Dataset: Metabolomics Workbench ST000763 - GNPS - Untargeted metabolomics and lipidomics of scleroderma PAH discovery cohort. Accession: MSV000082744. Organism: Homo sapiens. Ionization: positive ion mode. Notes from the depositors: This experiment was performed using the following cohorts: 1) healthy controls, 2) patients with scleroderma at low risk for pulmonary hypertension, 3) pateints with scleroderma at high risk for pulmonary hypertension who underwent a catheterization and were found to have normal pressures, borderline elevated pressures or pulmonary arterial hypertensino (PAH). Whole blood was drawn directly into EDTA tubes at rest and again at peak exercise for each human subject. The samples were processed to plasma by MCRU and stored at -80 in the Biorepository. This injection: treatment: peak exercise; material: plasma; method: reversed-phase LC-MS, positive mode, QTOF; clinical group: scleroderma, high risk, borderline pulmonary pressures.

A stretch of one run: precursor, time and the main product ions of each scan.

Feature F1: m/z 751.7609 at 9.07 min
m/z	intensity
88.1135	249
252.2680	7
264.2684	59
282.2777	9
284.2943	7
302.2999	5
616.6389	17
628.6319	25
633.6359	12
634.6421	27
634.6707	10
646.6489	352
652.6602	182
664.6569	143
749.3464	11
751.7642	1000

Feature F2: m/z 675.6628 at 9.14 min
m/z	intensity
360.3528	421
640.6283	1000
658.6385	39
675.6652	164

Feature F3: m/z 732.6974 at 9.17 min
m/z	intensity
74.0981	19
88.1128	111
184.0742	23
337.2410	14
337.2763	5
369.3492	5
547.3371	9
645.5956	7
672.5768	5
672.6068	5
680.6208	9
696.5885	23
697.6004	7
715.5920	9
732.6966	1000

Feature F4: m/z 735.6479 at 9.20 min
m/z	intensity
100.1116	18
184.0728	72
264.2780	14
268.3014	34
282.3180	33
286.3118	16
354.3719	23
361.3563	12
368.3773	12
368.4056	26
369.3435	26
369.3663	45
370.3540	12
438.3987	13
462.3679	27
609.2712	21
610.2866	23
618.6517	125
618.6671	76
634.6252	16
636.6636	1000
642.6182	16
672.5917	16
717.6205	11
718.6456	11
718.6891	17

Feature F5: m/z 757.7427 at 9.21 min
m/z	intensity
55.0578	21
83.0875	69
100.1130	762
337.2398	27
338.2454	20
697.5858	82
755.3215	20
757.7415	1000

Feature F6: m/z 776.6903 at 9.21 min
m/z	intensity
88.1139	64
100.1133	24
102.0925	18
118.0864	28
132.1402	15
133.0870	15
184.0716	38
348.2893	22
360.3566	77
369.3505	35
385.2745	17
432.3571	15
507.3365	17
573.4905	21
575.4995	15
577.5095	36
579.5336	28
591.3524	17
640.6277	1000
658.6510	22
675.6704	183
680.6218	48
716.4576	34
716.5343	14
716.5753	67
759.5952	18
759.6285	15
759.7272	123

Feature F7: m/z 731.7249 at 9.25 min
m/z	intensity
74.0634	10
74.0984	73
100.1117	11
102.1265	10
184.0741	100
236.2391	7
264.2645	27
337.2386	8
369.3459	8
614.6082	16
614.6314	25
619.5168	33
629.5471	25
653.8660	6
666.3917	26
671.6022	68
671.6766	26
713.5848	29
713.7065	47
714.6296	12
731.7149	1000

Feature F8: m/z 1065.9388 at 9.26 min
m/z	intensity
149.0262	57
184.0745	52
261.1511	45
282.2778	178
308.2968	29
310.3108	68
391.2862	1000
392.2975	44
640.6234	503
640.6718	42
641.5938	70
641.6063	42
669.6140	71
669.6340	43
675.5748	43
675.6596	335
960.7291	17
1030.8638	35
1048.8490	256
1048.8909	138
1048.9395	54

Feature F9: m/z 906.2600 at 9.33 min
m/z	intensity
147.0642	6
207.0317	10
221.0844	30
281.0513	37
295.1043	11
341.0183	38
355.0701	105
369.1219	5
400.9861	6
415.0380	6
429.0883	154
489.0594	5
503.1048	16
577.1281	6
889.2238	15
906.2598	1000

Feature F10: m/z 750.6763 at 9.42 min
m/z	intensity
88.1131	160
451.3786	35
453.3966	33
465.3965	12
477.3923	17
479.4088	13
491.4138	10
493.4253	36
505.4231	12
512.5003	6
521.4637	10
522.5211	9
535.4795	8
549.4878	40
561.4899	21
563.4938	10
589.5109	6
589.5374	7
603.5352	12
633.6385	7
651.6705	8
651.7011	16
715.5901	17
715.6575	7
733.7065	7
733.7769	9
748.1489	9
750.6672	1000

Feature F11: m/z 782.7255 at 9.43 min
m/z	intensity
88.0776	31
88.1136	178
184.0731	231
523.4775	13
551.5059	22
599.4976	19
723.4899	25
747.6327	24
782.7173	1000

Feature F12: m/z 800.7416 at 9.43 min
m/z	intensity
184.0724	142
236.2408	43
262.2534	103
264.2686	160
280.1705	27
280.2639	36
392.2939	54
393.2964	23
479.4094	95
502.5006	148
518.4918	409
520.5060	234
522.5139	33
544.5022	53
546.5358	40
559.4717	40
561.4855	77
571.4901	24
599.4999	108
699.5050	92
715.7003	27
718.5803	49
718.6097	153
782.7433	794
782.7923	23
783.6345	46
783.6609	68
800.7385	1000

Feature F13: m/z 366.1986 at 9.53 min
m/z	intensity
84.0847	13
88.0811	13
88.1133	626
100.1149	10
157.0987	13
181.0629	23
201.0453	101
222.1404	15
223.1079	36
240.1698	10
246.1099	11
257.2098	13
279.0931	1000
279.1817	11
282.1649	11
282.1847	25
283.1384	13
283.1728	10
305.9751	14
331.2401	12
331.2605	19
349.2613	12
349.2918	15
366.2022	336

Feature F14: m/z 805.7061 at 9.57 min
m/z	intensity
59.0639	59
143.1546	7
184.0792	7
413.2626	102
414.2663	143
415.2667	52
603.5255	26
621.4925	14
622.4630	9
622.4814	38
688.6847	45
688.7051	22
723.6194	23
743.4604	44
745.4443	12
745.4752	12
745.4977	40
745.6158	46
746.4590	19
746.4832	12
746.5019	17
769.6136	24
769.6763	12
787.6687	16
787.7440	22
787.7760	49
787.8173	12
805.6972	1000

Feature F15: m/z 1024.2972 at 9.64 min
m/z	intensity
59.0635	32
60.0585	7
184.0731	122
658.4111	12
660.4625	12
741.6178	13
767.6356	27
922.7039	7
939.6926	25
942.7071	6
942.7473	7
947.6549	7
964.6010	15
1024.3041	1000

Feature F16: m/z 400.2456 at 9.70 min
m/z	intensity
74.1023	17
88.0771	29
88.1132	1000
100.1105	19
102.1289	29
174.0978	16
200.0863	17
220.9236	17
271.1528	45
313.1909	13
339.9610	29
340.0356	11
340.0721	11
341.2052	24
365.2361	11
383.2755	50
400.2498	528

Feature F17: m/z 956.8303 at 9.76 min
m/z	intensity
88.1138	123
100.1122	58
871.6709	143
873.7063	67
874.6928	1000
898.7211	59
939.8224	42
947.6878	63
953.7229	47

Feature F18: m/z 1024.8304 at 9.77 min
m/z	intensity
100.1114	37
445.3722	14
446.3627	25
939.6807	13
961.6482	7
964.5753	7
964.6625	10
1006.8387	7
1006.8917	123
1021.5565	14
1024.8337	1000

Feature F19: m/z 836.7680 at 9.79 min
m/z	intensity
88.0769	24
88.1128	141
100.1129	6
184.0740	8
523.4707	19
532.7612	5
549.4880	65
551.5122	15
563.4603	6
575.4963	10
577.5182	60
578.5235	6
605.5456	11
819.6877	7
836.7585	1000

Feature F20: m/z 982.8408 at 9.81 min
m/z	intensity
88.1128	29
100.1120	11
369.3494	9
446.3796	8
656.5010	5
685.5248	6
823.6628	6
824.6710	12
875.5863	7
897.6896	107
897.7442	12
899.7143	7
900.7119	362
905.6187	5
923.6475	6
924.7105	139
924.7842	7
965.6682	6
965.7375	112
982.8297	1000

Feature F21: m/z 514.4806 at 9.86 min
m/z	intensity
88.0793	20
88.1142	889
100.1159	103
116.1408	58
413.2713	198
415.2243	22
415.2401	66
514.4843	1000

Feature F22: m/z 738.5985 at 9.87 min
m/z	intensity
88.1121	17
100.1141	20
147.1171	27
149.1328	17
161.1302	20
165.1614	13
175.1471	13
180.0002	14
189.1687	13
193.1991	14
203.1736	21
215.1815	16
243.2031	18
247.2443	18
273.2616	26
367.3232	15
369.3508	1000
433.2856	25
439.3769	36
521.4520	18
580.5341	134
703.5713	58
703.6660	15
703.7483	19
721.4726	26
721.5015	26
721.6796	28
738.6044	569

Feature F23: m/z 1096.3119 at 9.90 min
m/z	intensity
59.0628	20
849.6887	51
849.7259	10
850.6780	16
850.6945	44
850.7383	10
899.6824	11
899.7185	18
900.7156	22
926.7440	27
949.7104	17
950.7045	11
951.7176	20
1096.3215	1000

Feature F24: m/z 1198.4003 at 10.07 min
m/z	intensity
88.1130	139
951.7145	57
952.7390	24
1120.5969	15
1138.5273	15
1198.3932	1000

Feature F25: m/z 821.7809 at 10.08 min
m/z	intensity
211.2057	22
239.2373	19
245.2271	13
263.2378	42
264.2410	22
265.2542	11
285.2430	18
313.2744	20
314.2786	12
519.4366	19
520.4435	33
521.4567	377
522.4600	593
523.4717	616
524.4745	912
547.4718	641
548.4749	1000
549.4874	247
550.4908	467
575.5027	494
576.5062	939
577.5197	85
578.5225	202
603.5306	56
604.5375	200
786.7037	32
804.7153	103
819.1149	40

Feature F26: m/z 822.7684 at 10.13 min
m/z	intensity
493.4249	62
520.4462	39
521.4522	125
522.4598	360
523.4642	573
524.4711	657
525.4777	632
547.4725	225
548.4755	831
549.4778	1000
550.4907	296
551.4949	354
552.5087	116
553.5090	112
575.5025	131
576.5036	526
577.5108	799
578.5204	262
579.5251	353
604.5428	60
605.5448	67
805.7225	82

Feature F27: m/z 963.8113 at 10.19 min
m/z	intensity
59.0640	38
291.2375	6
599.5134	12
601.5150	11
601.5273	8
639.4720	6
878.7238	452
881.7216	8
881.7383	7
903.7440	104
905.7056	12
905.7521	79
928.8161	10
946.7875	9
946.8992	7
963.8066	1000

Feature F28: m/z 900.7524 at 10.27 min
m/z	intensity
261.2213	47
262.2250	37
339.2882	76
340.2928	74
550.4904	43
551.4926	46
575.4999	109
576.5062	256
577.5115	323
578.5224	187
579.5251	183
596.8571	50
598.4899	86
599.5002	290
600.5066	685
601.5112	902
602.5217	628
603.5264	851
604.5373	513
605.5403	556
625.5178	57
626.5213	230
627.5251	316
628.5377	51
629.5413	68
865.7537	156
883.7646	1000
897.9146	44

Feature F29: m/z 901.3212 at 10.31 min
m/z	intensity
203.1788	55
269.2276	42
270.2297	67
287.2371	78
288.2410	77
313.2746	60
314.2775	60
339.2883	58
340.2910	60
576.5078	68
577.5172	356
578.5225	707
579.5252	1000
580.5261	308
596.8557	44
599.5030	68
600.5050	162
601.5128	393
602.5141	217
603.5325	132
604.5342	88
625.5249	56
626.5275	183
627.5242	393
628.5273	134
883.7667	228
884.7743	235
901.3232	118

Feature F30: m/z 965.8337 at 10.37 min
m/z	intensity
59.0627	43
601.5149	14
643.5332	6
863.7692	9
864.7335	13
879.7234	10
880.7402	397
883.7361	22
905.7521	30
907.7794	24
921.7400	8
948.7649	6
965.8234	1000

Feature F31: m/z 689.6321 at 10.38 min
m/z	intensity
135.1174	17
147.1174	23
149.1330	14
161.1326	27
162.1378	10
175.1472	19
189.1665	11
203.1797	12
215.1808	12
233.2259	18
243.2126	18
244.2172	14
257.2272	11
259.2433	17
260.2444	10
273.2595	10
287.2732	17
288.2775	11
367.3352	83
368.3398	113
369.3517	734
370.3553	1000
672.5720	29

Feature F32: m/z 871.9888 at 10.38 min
m/z	intensity
263.2611	777
264.2824	222
575.5052	902
576.4918	328
597.4846	645
598.5038	251
600.5029	754
614.6044	254
854.8134	1000

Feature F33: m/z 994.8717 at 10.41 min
m/z	intensity
88.0769	12
88.1135	112
100.1135	17
977.8109	10
994.8738	1000

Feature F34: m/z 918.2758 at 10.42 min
m/z	intensity
611.8795	16
611.9329	11
612.8869	229
613.8909	1000
614.8976	244
615.8962	17

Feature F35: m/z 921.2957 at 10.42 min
m/z	intensity
612.8817	6
613.8945	33
614.8968	74
615.8981	121
616.9019	108
918.3400	6
921.3010	1000

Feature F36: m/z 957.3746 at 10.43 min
m/z	intensity
74.0980	74
100.1132	484
101.1146	54
957.3712	1000

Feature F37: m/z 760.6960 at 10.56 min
m/z	intensity
88.0780	412
88.1142	387
116.1430	46
124.9998	33
184.0725	1000
185.0751	56
742.7905	46

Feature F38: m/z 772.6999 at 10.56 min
m/z	intensity
55.0551	5
83.0852	11
100.1130	252
184.0731	12
343.1925	46
344.1987	40
369.3446	12
370.3386	6
770.2097	6
770.2469	8
772.6949	1000

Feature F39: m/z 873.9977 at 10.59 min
m/z	intensity
184.0766	33
187.1455	34
259.2422	79
263.2390	40
337.2725	68
369.3555	509
551.4979	58
574.4889	59
574.5077	118
574.5911	643
575.4966	696
576.5051	1000
576.5420	59
577.5140	118
578.5194	221
591.5446	403
599.5101	401
600.5087	679
601.5021	181
602.5125	340
602.5281	211
603.5300	90
786.5998	138
856.7453	782
856.8394	331
856.8854	180

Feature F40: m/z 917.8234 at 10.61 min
m/z	intensity
59.0644	12
601.5218	10
602.5172	26
602.5380	13
603.5356	20
604.5339	31
612.8784	18
613.8912	83
614.8882	8
616.5386	9
616.6317	6
617.5461	31
617.5734	15
617.6412	15
618.5525	60
619.5629	27
620.5555	15
620.5743	10
629.5365	10
632.6426	9
634.6435	11
635.6503	37
822.4794	9
857.7313	9
899.8941	137
900.8019	19
900.8610	8
917.8272	1000

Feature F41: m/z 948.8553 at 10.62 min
m/z	intensity
88.0769	46
88.1134	526
89.1165	100
100.1136	59
102.1285	552
369.3550	77
611.8825	218
612.8837	626
613.8860	232
613.9085	50
643.9380	406
643.9727	101
644.9408	1000
645.9482	457
930.8755	96

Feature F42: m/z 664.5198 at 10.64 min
m/z	intensity
102.1287	12
161.1338	67
175.1469	21
229.1969	18
243.2076	18
247.2361	11
259.2461	21
367.3347	55
369.3521	1000
377.2434	17
496.2645	12
551.3242	58
552.3303	64
563.4148	17
577.4135	29
577.4409	28
608.3873	77
629.5209	25
629.5458	111
629.5714	13
647.4584	18
647.5487	52
647.5713	40
647.6631	18

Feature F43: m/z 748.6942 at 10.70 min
m/z	intensity
83.0875	17
100.1135	338
319.1942	17
320.2009	10
369.3545	13
370.3559	20
379.2190	8
731.7634	12
748.6976	1000

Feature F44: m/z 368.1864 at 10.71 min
m/z	intensity
88.1121	1000
101.0680	181
102.1230	204
104.9975	184
111.1208	95
133.1044	155
147.1184	163
159.1187	113
196.1453	189
213.1544	66
280.0915	113
281.1047	565
281.1524	301
281.1855	376
281.2044	151
324.0962	242
351.2214	84

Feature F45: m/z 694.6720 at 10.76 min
m/z	intensity
135.1145	13
147.1158	22
148.1209	13
149.1315	12
161.1326	23
162.1344	14
175.1484	10
203.1810	12
233.2231	12
234.2296	11
243.2120	13
244.2156	13
258.2288	12
259.2415	11
260.2446	13
288.2756	12
369.3515	405
370.3550	1000
371.3585	607
579.5345	514
677.6201	22

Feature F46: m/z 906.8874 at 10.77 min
m/z	intensity
265.2532	25
266.2570	21
577.5178	80
578.5227	139
579.5255	125
603.5357	232
604.5386	652
605.5440	875
606.5532	967
607.5565	1000
608.5728	13
609.5735	14
631.5671	34
632.5703	134
633.5748	188
871.8001	12
889.8145	119
903.9351	31

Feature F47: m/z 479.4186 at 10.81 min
m/z	intensity
88.0756	11
88.1132	1000
89.1163	243

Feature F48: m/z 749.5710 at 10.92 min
m/z	intensity
100.1123	23
135.1177	11
147.1151	13
149.1319	8
161.1341	17
175.1440	8
187.1544	6
203.1769	8
215.1796	8
229.1916	7
233.2282	9
241.1875	7
243.2090	15
247.2463	10
249.2609	8
257.2271	6
259.2441	17
273.2589	12
321.2120	123
369.3507	359
381.2296	100
386.2682	7
630.5677	6
732.5348	5
732.7554	18
732.8003	6
747.1987	11
749.5742	1000

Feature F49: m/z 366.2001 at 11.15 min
m/z	intensity
84.0833	14
88.1132	627
102.1292	11
139.0185	12
181.0618	12
201.0465	107
223.1087	34
265.1681	13
279.0938	1000
279.1839	19
282.1790	15
283.1765	23
283.2086	12
296.9125	11
324.1945	20
331.2504	40
349.2430	11
349.2643	19
366.1996	388

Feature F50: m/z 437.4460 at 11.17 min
m/z	intensity
88.1134	1000
102.1279	67
149.0224	182
150.0266	120
167.0345	52
256.9664	62
267.1447	37
279.1597	41
280.1660	64
312.1184	29
336.2177	35
350.2223	113
350.3408	258
352.2073	57
354.1912	46
354.2188	41
359.2278	31
377.1977	103
377.2459	171
384.3159	32
391.2802	29
392.2894	228
402.3314	44
419.2845	34
419.3628	43
420.3210	82
420.3400	41
437.4483	717

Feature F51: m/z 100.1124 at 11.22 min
m/z	intensity
53.0422	42
55.0577	1000
58.0678	14
70.0665	10
83.0874	763
100.1140	736
